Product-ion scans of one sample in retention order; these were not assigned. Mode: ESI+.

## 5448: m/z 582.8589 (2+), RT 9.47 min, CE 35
LARGE (above 40% of base peak): 395.235
MEDIUM (10-40%): 395.736
SMALL (below 10%): 302.188, 404.240, 414.208, 582.862

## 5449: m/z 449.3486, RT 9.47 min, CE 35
LARGE (above 40% of base peak): 74.097
SMALL (below 10%): 376.261, 449.351

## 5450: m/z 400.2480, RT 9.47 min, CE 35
LARGE (above 40% of base peak): 400.250
SMALL (below 10%): 58.065

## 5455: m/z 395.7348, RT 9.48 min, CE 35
LARGE (above 40% of base peak): 378.267
MEDIUM (10-40%): 379.270, 395.736
SMALL (below 10%): 57.070, 58.074, 275.177, 302.188, 303.191, 304.194, 377.264

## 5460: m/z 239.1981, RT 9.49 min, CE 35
LARGE (above 40% of base peak): 239.199
MEDIUM (10-40%): 57.070, 80.948, 81.070, 123.045, 137.097
SMALL (below 10%): 74.002, 98.120, 123.081, 193.220

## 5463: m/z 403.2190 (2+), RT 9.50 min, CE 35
LARGE (above 40% of base peak): 403.221, 430.181
MEDIUM (10-40%): 73.047, 91.058, 237.080, 285.011, 302.188, 355.072, 431.183, 448.192

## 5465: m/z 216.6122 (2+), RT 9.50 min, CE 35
LARGE (above 40% of base peak): 69.070, 111.117
MEDIUM (10-40%): 55.055, 57.070, 59.050, 71.086, 89.060
SMALL (below 10%): 80.948, 85.102, 135.081

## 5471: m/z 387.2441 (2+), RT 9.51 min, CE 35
LARGE (above 40% of base peak): 387.246
MEDIUM (10-40%): 73.047, 105.070, 302.187, 355.072, 398.231, 416.241
SMALL (below 10%): 54.956, 57.070, 320.111

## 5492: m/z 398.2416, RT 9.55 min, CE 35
LARGE (above 40% of base peak): 398.243

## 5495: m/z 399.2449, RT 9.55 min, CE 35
LARGE (above 40% of base peak): 399.247
MEDIUM (10-40%): 398.243

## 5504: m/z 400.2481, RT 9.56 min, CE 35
LARGE (above 40% of base peak): 400.249
SMALL (below 10%): 93.879, 114.092, 129.047, 130.861

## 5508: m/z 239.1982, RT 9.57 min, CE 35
LARGE (above 40% of base peak): 239.199
MEDIUM (10-40%): 119.086, 123.045, 137.060, 165.056, 165.128
SMALL (below 10%): 67.055, 81.070, 95.086, 107.086

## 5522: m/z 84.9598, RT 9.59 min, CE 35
LARGE (above 40% of base peak): 53.078, 73.490, 78.955

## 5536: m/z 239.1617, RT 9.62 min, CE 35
LARGE (above 40% of base peak): 239.163
MEDIUM (10-40%): 80.948, 95.086, 119.086, 123.045, 123.117, 165.128, 193.159
SMALL (below 10%): 116.940, 121.102

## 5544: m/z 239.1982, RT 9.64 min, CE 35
LARGE (above 40% of base peak): 239.199
SMALL (below 10%): 57.070, 73.047, 80.948, 81.070, 95.086, 109.065, 216.069

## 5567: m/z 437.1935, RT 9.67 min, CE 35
LARGE (above 40% of base peak): 437.196
SMALL (below 10%): 303.122

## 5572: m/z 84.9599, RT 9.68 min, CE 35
LARGE (above 40% of base peak): 56.328, 58.803, 62.021, 63.253, 66.730, 71.419, 78.573

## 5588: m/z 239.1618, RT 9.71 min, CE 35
LARGE (above 40% of base peak): 239.163
MEDIUM (10-40%): 81.070, 93.070, 119.086, 193.159
SMALL (below 10%): 69.070, 80.948, 105.070, 135.117, 175.149

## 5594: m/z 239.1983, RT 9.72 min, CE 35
LARGE (above 40% of base peak): 239.199
MEDIUM (10-40%): 80.948, 81.070, 93.070, 119.086, 193.159
SMALL (below 10%): 57.070, 123.081, 135.118, 175.149

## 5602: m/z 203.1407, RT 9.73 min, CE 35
LARGE (above 40% of base peak): 55.055, 67.055, 69.070, 73.029, 108.942, 110.957, 133.066, 142.078, 161.096, 203.144

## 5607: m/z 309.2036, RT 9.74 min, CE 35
LARGE (above 40% of base peak): 309.205
SMALL (below 10%): 84.960, 95.051, 239.787, 246.095

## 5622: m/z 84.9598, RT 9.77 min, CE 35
LARGE (above 40% of base peak): 52.775, 54.505, 62.809, 69.158, 74.501, 78.146

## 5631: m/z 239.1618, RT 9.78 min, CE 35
LARGE (above 40% of base peak): 239.163
MEDIUM (10-40%): 80.948, 95.086, 119.086
SMALL (below 10%): 57.070, 69.070, 81.070, 93.070, 133.102, 193.159

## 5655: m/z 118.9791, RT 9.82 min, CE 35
LARGE (above 40% of base peak): 87.081, 91.055, 93.111, 116.138

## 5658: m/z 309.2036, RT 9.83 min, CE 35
LARGE (above 40% of base peak): 309.205
SMALL (below 10%): 80.948, 224.209, 262.055, 275.295

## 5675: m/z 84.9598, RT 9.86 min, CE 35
LARGE (above 40% of base peak): 53.363, 59.611, 61.652, 63.467, 80.209, 80.979

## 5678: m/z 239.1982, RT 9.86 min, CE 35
LARGE (above 40% of base peak): 239.199
SMALL (below 10%): 71.049, 77.023, 80.948, 91.055, 93.070, 119.086, 160.124, 193.159, 218.007

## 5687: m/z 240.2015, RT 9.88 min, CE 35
LARGE (above 40% of base peak): 240.203
MEDIUM (10-40%): 68.914, 80.948, 187.176

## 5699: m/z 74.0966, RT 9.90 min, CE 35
LARGE (above 40% of base peak): 74.097
SMALL (below 10%): 50.655, 54.456, 55.055, 64.268, 65.097, 67.607, 67.625

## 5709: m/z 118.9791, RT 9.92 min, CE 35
LARGE (above 40% of base peak): 54.929, 59.049, 72.069, 72.081, 74.942, 87.081, 91.055, 94.022, 96.919, 98.070

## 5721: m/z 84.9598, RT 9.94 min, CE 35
LARGE (above 40% of base peak): 52.866, 54.321, 54.367, 57.172, 71.093

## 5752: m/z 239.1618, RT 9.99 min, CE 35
LARGE (above 40% of base peak): 239.163
MEDIUM (10-40%): 57.070, 80.948, 95.086, 109.102, 135.117, 137.097
SMALL (below 10%): 93.070, 119.086, 236.004

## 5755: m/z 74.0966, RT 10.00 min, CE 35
LARGE (above 40% of base peak): 74.097
SMALL (below 10%): 54.103, 62.459, 63.204, 67.628

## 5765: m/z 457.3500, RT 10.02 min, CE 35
LARGE (above 40% of base peak): 457.352
SMALL (below 10%): 80.948

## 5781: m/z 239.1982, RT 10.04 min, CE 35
LARGE (above 40% of base peak): 239.199
SMALL (below 10%): 57.070, 67.054, 69.070, 80.948, 81.070, 109.102, 119.086, 123.117, 137.097

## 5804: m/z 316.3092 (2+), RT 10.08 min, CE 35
LARGE (above 40% of base peak): 58.066, 492.477
MEDIUM (10-40%): 140.144, 316.311, 493.480
SMALL (below 10%): 377.341, 394.367, 433.403, 436.414, 450.430

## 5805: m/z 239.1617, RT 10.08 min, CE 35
LARGE (above 40% of base peak): 239.163
MEDIUM (10-40%): 57.070, 109.102, 119.086
SMALL (below 10%): 81.070, 91.055, 95.086, 107.086, 125.097, 137.097

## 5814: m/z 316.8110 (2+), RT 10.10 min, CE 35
LARGE (above 40% of base peak): 58.066, 492.477
MEDIUM (10-40%): 140.144, 316.812, 493.480
SMALL (below 10%): 377.341, 433.404, 436.414, 450.430, 494.484

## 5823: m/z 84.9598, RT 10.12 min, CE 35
LARGE (above 40% of base peak): 50.754, 51.292, 53.988, 59.555, 74.139, 79.425, 81.698

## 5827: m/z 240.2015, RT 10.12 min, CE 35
LARGE (above 40% of base peak): 173.536, 240.203
MEDIUM (10-40%): 52.207, 57.192, 63.699, 96.665, 107.356, 164.778, 178.842, 181.757

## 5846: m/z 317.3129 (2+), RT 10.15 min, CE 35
LARGE (above 40% of base peak): 58.066, 492.477, 493.480
MEDIUM (10-40%): 140.144, 141.147, 145.035, 317.314, 494.484
SMALL (below 10%): 176.985, 285.193

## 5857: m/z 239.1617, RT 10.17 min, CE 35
LARGE (above 40% of base peak): 239.163
MEDIUM (10-40%): 57.070, 91.055, 109.102, 119.086, 137.097
SMALL (below 10%): 89.060, 95.877, 172.047, 229.800

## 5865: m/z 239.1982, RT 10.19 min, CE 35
LARGE (above 40% of base peak): 239.199
MEDIUM (10-40%): 91.055
SMALL (below 10%): 81.070, 95.086, 107.086, 108.111, 121.101, 137.097, 184.876, 229.245

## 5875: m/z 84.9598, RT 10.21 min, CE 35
LARGE (above 40% of base peak): 51.881, 52.707, 53.096, 55.867, 71.127

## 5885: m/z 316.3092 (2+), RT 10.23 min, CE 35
LARGE (above 40% of base peak): 58.066, 492.477
MEDIUM (10-40%): 140.144, 316.310, 450.431, 493.481
SMALL (below 10%): 377.341, 394.369, 433.402, 436.415

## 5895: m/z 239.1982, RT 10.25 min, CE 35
LARGE (above 40% of base peak): 239.199
SMALL (below 10%): 54.903, 58.026, 64.912, 67.055, 84.088, 91.055, 119.086, 155.190, 225.060

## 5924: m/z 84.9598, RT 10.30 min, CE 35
LARGE (above 40% of base peak): 50.161, 52.500, 65.122, 72.962, 76.464, 79.075

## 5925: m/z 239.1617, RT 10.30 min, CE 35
LARGE (above 40% of base peak): 239.163
MEDIUM (10-40%): 81.070, 95.086, 134.057

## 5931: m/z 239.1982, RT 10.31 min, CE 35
LARGE (above 40% of base peak): 239.199
SMALL (below 10%): 55.055, 67.055, 69.070, 81.070, 86.869, 93.070, 97.110, 137.097, 199.796

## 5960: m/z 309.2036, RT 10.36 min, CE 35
LARGE (above 40% of base peak): 309.205
SMALL (below 10%): 57.070, 69.070, 75.989, 150.000, 182.147, 200.883

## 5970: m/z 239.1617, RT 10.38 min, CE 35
LARGE (above 40% of base peak): 239.163
MEDIUM (10-40%): 57.070, 81.070
SMALL (below 10%): 55.054, 67.055, 75.882, 83.086, 85.029, 123.081, 221.137

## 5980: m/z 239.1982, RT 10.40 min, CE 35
LARGE (above 40% of base peak): 239.199
SMALL (below 10%): 55.055, 57.070, 62.065, 62.975, 69.070, 81.070, 90.038, 159.917, 192.941

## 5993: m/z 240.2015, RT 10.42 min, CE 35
LARGE (above 40% of base peak): 53.946, 93.949, 240.202
MEDIUM (10-40%): 65.007, 220.819

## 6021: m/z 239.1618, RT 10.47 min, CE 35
LARGE (above 40% of base peak): 239.163
MEDIUM (10-40%): 55.054, 81.070
SMALL (below 10%): 101.004, 105.070, 114.934, 161.822

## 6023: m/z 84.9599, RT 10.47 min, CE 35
LARGE (above 40% of base peak): 51.248, 52.104, 55.368

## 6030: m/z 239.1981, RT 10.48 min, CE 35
LARGE (above 40% of base peak): 239.199
SMALL (below 10%): 67.055, 81.070, 95.086, 104.899, 119.086, 168.944, 179.199, 191.012

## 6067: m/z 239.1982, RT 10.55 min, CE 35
LARGE (above 40% of base peak): 239.199
SMALL (below 10%): 54.050, 55.055, 95.086, 103.049, 156.926, 174.894, 225.097, 233.911

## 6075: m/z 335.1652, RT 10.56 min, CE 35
LARGE (above 40% of base peak): 57.070, 59.005, 89.060, 135.064, 335.167
MEDIUM (10-40%): 81.024, 90.044, 90.052

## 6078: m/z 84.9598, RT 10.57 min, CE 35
LARGE (above 40% of base peak): 54.102, 59.578, 63.339, 63.598, 66.174, 67.663, 73.863

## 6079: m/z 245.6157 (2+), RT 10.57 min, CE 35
LARGE (above 40% of base peak): 136.932, 154.942, 201.025, 447.185
MEDIUM (10-40%): 171.015, 172.953, 210.968, 231.035, 293.181, 429.173

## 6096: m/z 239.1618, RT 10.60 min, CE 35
LARGE (above 40% of base peak): 239.163
MEDIUM (10-40%): 81.070, 150.007
SMALL (below 10%): 69.070, 81.937, 134.172, 149.998, 160.876, 198.810, 206.995

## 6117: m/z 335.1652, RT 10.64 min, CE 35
LARGE (above 40% of base peak): 54.896, 77.951, 81.070, 95.086, 113.130, 189.128, 195.032, 260.973, 335.165

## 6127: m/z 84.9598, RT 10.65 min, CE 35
LARGE (above 40% of base peak): 58.162, 61.244, 67.938, 68.373, 73.316, 76.620

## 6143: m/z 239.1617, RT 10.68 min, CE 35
LARGE (above 40% of base peak): 239.163
MEDIUM (10-40%): 113.060
SMALL (below 10%): 75.996, 78.102, 100.894

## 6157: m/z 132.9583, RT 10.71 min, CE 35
LARGE (above 40% of base peak): 68.983, 86.993, 105.004, 119.020
MEDIUM (10-40%): 73.065, 101.009
SMALL (below 10%): 86.097, 91.024, 101.079, 105.070

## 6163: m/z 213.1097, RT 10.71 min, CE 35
LARGE (above 40% of base peak): 84.960, 213.111
MEDIUM (10-40%): 69.070, 71.050, 116.986

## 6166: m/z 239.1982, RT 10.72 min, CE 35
LARGE (above 40% of base peak): 239.199
MEDIUM (10-40%): 113.060
SMALL (below 10%): 67.054, 95.086, 110.947

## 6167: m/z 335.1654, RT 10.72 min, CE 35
LARGE (above 40% of base peak): 335.164
MEDIUM (10-40%): 62.028, 69.988, 83.050, 95.086, 114.063, 121.058, 135.175, 189.128, 223.152

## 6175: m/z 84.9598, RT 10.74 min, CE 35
LARGE (above 40% of base peak): 50.774, 51.316, 54.714, 56.722, 57.129, 60.964, 75.237, 78.796

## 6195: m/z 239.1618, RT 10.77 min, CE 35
LARGE (above 40% of base peak): 239.163
MEDIUM (10-40%): 57.070, 81.070, 95.086, 102.054, 119.086, 120.888, 150.920
SMALL (below 10%): 50.926, 54.912

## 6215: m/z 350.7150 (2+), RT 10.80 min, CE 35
LARGE (above 40% of base peak): 136.932, 154.942, 421.169, 429.174, 447.184
MEDIUM (10-40%): 172.953, 192.958, 210.969, 448.188, 657.385

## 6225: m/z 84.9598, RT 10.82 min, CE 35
LARGE (above 40% of base peak): 50.350, 52.096, 58.881, 60.732, 60.821, 64.733, 65.963, 67.460, 74.208, 80.533

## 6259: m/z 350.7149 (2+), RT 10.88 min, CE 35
LARGE (above 40% of base peak): 136.932, 154.942, 210.969, 421.168, 447.184, 657.383
MEDIUM (10-40%): 172.953, 192.958, 429.174, 448.188

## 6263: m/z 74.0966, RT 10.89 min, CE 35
LARGE (above 40% of base peak): 74.097
SMALL (below 10%): 51.513, 62.729, 71.216

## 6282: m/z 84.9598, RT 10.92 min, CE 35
LARGE (above 40% of base peak): 56.925, 69.640

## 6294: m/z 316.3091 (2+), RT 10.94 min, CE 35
LARGE (above 40% of base peak): 58.066, 492.477
MEDIUM (10-40%): 140.144, 316.310, 394.367, 450.430, 493.480, 518.493
SMALL (below 10%): 284.296, 451.434

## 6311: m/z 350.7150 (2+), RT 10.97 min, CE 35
LARGE (above 40% of base peak): 136.932, 154.942, 210.969, 421.168, 447.184, 657.384
MEDIUM (10-40%): 172.953, 182.013, 192.958, 429.173

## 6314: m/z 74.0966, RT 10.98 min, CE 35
LARGE (above 40% of base peak): 74.097
SMALL (below 10%): 55.054, 58.696

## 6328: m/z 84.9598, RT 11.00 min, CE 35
LARGE (above 40% of base peak): 51.426, 57.385, 57.748, 65.922, 75.067, 75.738, 76.872, 80.633

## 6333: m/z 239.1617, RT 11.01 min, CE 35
LARGE (above 40% of base peak): 239.163
MEDIUM (10-40%): 84.948, 89.060, 97.954, 105.070, 136.018, 225.281
SMALL (below 10%): 60.962, 84.092

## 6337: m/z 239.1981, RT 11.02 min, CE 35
LARGE (above 40% of base peak): 239.199
SMALL (below 10%): 50.818, 53.445, 54.858, 74.622, 76.648, 82.633, 87.632, 95.086, 117.737

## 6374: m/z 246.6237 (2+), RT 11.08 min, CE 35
LARGE (above 40% of base peak): 57.070, 89.060, 136.931, 154.942, 172.953, 173.536, 230.575, 233.045, 449.199, 479.336

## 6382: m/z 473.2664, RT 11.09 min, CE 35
LARGE (above 40% of base peak): 62.060, 136.062, 136.074, 136.932, 308.947, 342.378, 360.324, 449.199
MEDIUM (10-40%): 220.975, 313.276

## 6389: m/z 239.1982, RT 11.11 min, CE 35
LARGE (above 40% of base peak): 239.199
SMALL (below 10%): 57.070, 67.055, 75.033, 95.086, 122.163, 214.113

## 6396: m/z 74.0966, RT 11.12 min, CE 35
LARGE (above 40% of base peak): 74.097
SMALL (below 10%): 50.260

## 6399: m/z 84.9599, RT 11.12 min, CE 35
LARGE (above 40% of base peak): 51.328, 52.931, 56.965, 57.158

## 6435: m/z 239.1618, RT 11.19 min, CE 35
LARGE (above 40% of base peak): 239.163
MEDIUM (10-40%): 69.070, 95.086, 105.947, 169.946

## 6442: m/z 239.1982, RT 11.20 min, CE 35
LARGE (above 40% of base peak): 239.199
SMALL (below 10%): 79.050

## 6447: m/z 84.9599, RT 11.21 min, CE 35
LARGE (above 40% of base peak): 53.796, 83.311

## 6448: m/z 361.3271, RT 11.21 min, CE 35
LARGE (above 40% of base peak): 361.329
MEDIUM (10-40%): 57.070, 68.014, 69.070, 82.004, 117.941, 213.956, 281.249, 290.228, 300.113

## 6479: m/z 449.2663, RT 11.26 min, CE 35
LARGE (above 40% of base peak): 91.055, 95.086, 98.985, 137.000, 155.010, 313.276, 435.217, 449.267
MEDIUM (10-40%): 51.006, 81.070

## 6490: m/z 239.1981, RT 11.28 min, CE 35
LARGE (above 40% of base peak): 239.199
MEDIUM (10-40%): 89.060
SMALL (below 10%): 57.070, 69.040, 83.953, 96.025, 202.010

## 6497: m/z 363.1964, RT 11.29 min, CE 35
LARGE (above 40% of base peak): 57.070, 176.141, 336.897, 363.198

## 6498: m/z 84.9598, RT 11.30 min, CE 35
LARGE (above 40% of base peak): 54.851, 56.965, 58.277, 58.502, 61.742, 71.018, 72.464

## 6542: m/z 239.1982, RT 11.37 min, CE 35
LARGE (above 40% of base peak): 239.199
SMALL (below 10%): 63.883, 69.070, 89.060, 94.939, 117.964, 161.081, 164.981

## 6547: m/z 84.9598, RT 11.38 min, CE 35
LARGE (above 40% of base peak): 50.893, 51.156, 56.965

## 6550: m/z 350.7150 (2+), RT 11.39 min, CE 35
LARGE (above 40% of base peak): 136.932, 154.942, 210.969, 449.200, 657.383
MEDIUM (10-40%): 151.097, 172.953, 192.958, 421.168, 658.388

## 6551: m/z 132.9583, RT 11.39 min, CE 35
LARGE (above 40% of base peak): 68.983, 86.993, 105.004, 119.020
MEDIUM (10-40%): 73.065, 91.024, 101.009
SMALL (below 10%): 100.076, 105.070, 123.014

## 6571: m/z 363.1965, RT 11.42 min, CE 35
LARGE (above 40% of base peak): 112.084, 156.834, 168.007, 223.258

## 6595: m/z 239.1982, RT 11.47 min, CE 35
LARGE (above 40% of base peak): 239.199
SMALL (below 10%): 50.007, 54.955, 57.070, 66.039, 90.985, 109.102, 210.171

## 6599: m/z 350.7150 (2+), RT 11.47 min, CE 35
LARGE (above 40% of base peak): 136.932, 154.943, 210.969, 449.200, 657.385
MEDIUM (10-40%): 172.953, 192.958, 228.979, 421.169, 431.188

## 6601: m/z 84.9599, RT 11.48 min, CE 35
LARGE (above 40% of base peak): 53.061, 68.756, 71.627, 72.792, 78.163, 79.276

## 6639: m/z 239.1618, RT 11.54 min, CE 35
LARGE (above 40% of base peak): 239.163
MEDIUM (10-40%): 68.882, 84.960, 99.096, 143.143, 183.877, 232.754
SMALL (below 10%): 85.026

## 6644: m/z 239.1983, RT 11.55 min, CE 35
LARGE (above 40% of base peak): 239.199
SMALL (below 10%): 67.055, 84.960, 84.964, 126.875

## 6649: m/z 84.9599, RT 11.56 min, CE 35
LARGE (above 40% of base peak): 50.799, 56.965, 67.324, 67.680

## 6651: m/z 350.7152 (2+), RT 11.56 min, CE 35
LARGE (above 40% of base peak): 136.932, 154.942, 449.199, 657.381
MEDIUM (10-40%): 172.953, 192.958, 210.969, 322.917, 421.169, 431.189

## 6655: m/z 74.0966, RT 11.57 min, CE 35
LARGE (above 40% of base peak): 74.097
SMALL (below 10%): 53.133, 57.507

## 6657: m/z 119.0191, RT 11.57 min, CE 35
LARGE (above 40% of base peak): 59.823, 62.370, 64.768, 67.339, 70.406, 72.081, 83.519, 87.059

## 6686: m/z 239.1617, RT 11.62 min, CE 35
LARGE (above 40% of base peak): 239.163
MEDIUM (10-40%): 84.960, 95.086
SMALL (below 10%): 57.070, 85.092, 87.952, 132.174, 158.094, 162.833, 182.778

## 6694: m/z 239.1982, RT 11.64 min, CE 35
LARGE (above 40% of base peak): 239.199
SMALL (below 10%): 68.008, 81.070, 90.101, 150.106

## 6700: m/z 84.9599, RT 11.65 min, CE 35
LARGE (above 40% of base peak): 56.965, 58.764, 63.346, 63.722, 64.859, 65.196, 66.961, 76.933, 77.621

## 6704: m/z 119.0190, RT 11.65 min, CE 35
LARGE (above 40% of base peak): 52.062, 54.892, 68.986, 87.081

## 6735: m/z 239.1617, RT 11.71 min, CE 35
LARGE (above 40% of base peak): 239.163
MEDIUM (10-40%): 84.960, 95.086, 197.103
SMALL (below 10%): 57.913, 108.961, 145.076, 189.207, 207.908

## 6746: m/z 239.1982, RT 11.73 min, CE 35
LARGE (above 40% of base peak): 239.199
SMALL (below 10%): 81.070, 84.960, 119.086

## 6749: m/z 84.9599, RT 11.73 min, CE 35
LARGE (above 40% of base peak): 52.860, 56.965, 58.383, 62.096, 62.287, 63.711, 69.825, 80.200

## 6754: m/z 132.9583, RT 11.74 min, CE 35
LARGE (above 40% of base peak): 68.983, 86.993, 105.004, 119.020
MEDIUM (10-40%): 73.065, 101.009
SMALL (below 10%): 58.998, 91.024, 105.070, 123.014

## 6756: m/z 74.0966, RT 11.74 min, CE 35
LARGE (above 40% of base peak): 74.097
SMALL (below 10%): 55.055, 55.112, 60.765, 65.120, 65.562, 70.121

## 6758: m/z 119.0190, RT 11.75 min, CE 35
LARGE (above 40% of base peak): 50.037, 59.911, 72.081, 87.081, 116.060

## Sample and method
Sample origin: Vibrio cholerae
MS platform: Thermo Fusion Orbitrap
Sample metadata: material: bacterial cells; strain: N16961 background; genotype: wild type; method: rp pos; sample source: Bacterial origin
Title: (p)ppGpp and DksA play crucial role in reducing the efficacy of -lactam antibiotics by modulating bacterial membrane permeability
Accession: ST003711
